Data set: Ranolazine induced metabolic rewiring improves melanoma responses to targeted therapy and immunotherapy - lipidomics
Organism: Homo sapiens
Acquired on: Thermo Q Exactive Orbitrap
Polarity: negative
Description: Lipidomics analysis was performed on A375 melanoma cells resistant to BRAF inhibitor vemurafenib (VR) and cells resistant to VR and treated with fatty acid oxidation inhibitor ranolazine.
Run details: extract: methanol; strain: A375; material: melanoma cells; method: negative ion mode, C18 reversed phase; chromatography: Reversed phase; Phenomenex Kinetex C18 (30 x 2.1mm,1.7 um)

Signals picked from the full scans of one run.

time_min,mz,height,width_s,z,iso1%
0.19,338.9888,9.3e5,3,-,-
0.19,195.0503,2.7e7,3,-,-
0.19,134.8935,1.7e7,3,-,-
0.19,136.8906,6.6e6,2,-,-
0.19,306.0767,5.8e6,3,-,-
0.19,275.0175,5.2e6,3,1,7
0.19,606.0747,3.2e6,2,-,-
0.19,135.8936,2.0e6,2,-,-
0.19,216.9280,2.0e6,3,-,-
0.19,184.9849,1.3e6,2,-,-
0.19,198.9173,1.0e6,4,-,-
0.19,296.9994,1.0e6,4,-,-
0.19,302.0519,9.1e5,2,-,-
0.19,320.0624,8.4e5,2,-,-
0.19,196.8942,8.2e5,2,-,-
0.19,132.8990,7.8e5,2,-,-
0.19,178.8835,5.8e5,2,-,-
0.19,302.5337,2.4e5,2,-,-
0.21,268.8011,2.2e7,4,-,-
0.21,270.7981,1.5e7,4,-,-
0.21,266.8040,1.3e7,4,-,-
0.21,154.9272,5.6e6,5,-,-
0.21,326.7597,5.1e6,4,-,-
0.21,328.7568,4.5e6,4,-,-
0.21,146.0448,3.3e6,4,-,-
0.21,212.8864,3.0e6,4,-,-
0.21,215.0324,2.3e6,5,-,-
0.21,330.8014,2.2e6,4,-,-
0.21,156.9243,2.1e6,5,-,-
0.21,214.8835,2.0e6,4,-,-
0.21,328.8043,1.7e6,5,-,-
0.21,296.8216,1.6e6,5,-,-
0.21,414.7835,1.3e6,4,-,-
0.21,412.7864,1.3e6,5,-,-
0.21,472.7421,1.3e6,4,-,-
0.21,267.0737,1.2e6,5,-,-
0.21,328.0586,1.0e6,4,-,-
0.21,354.8279,9.0e5,6,-,-
0.21,332.8461,8.7e5,6,-,-
0.21,470.7446,8.3e5,5,-,-
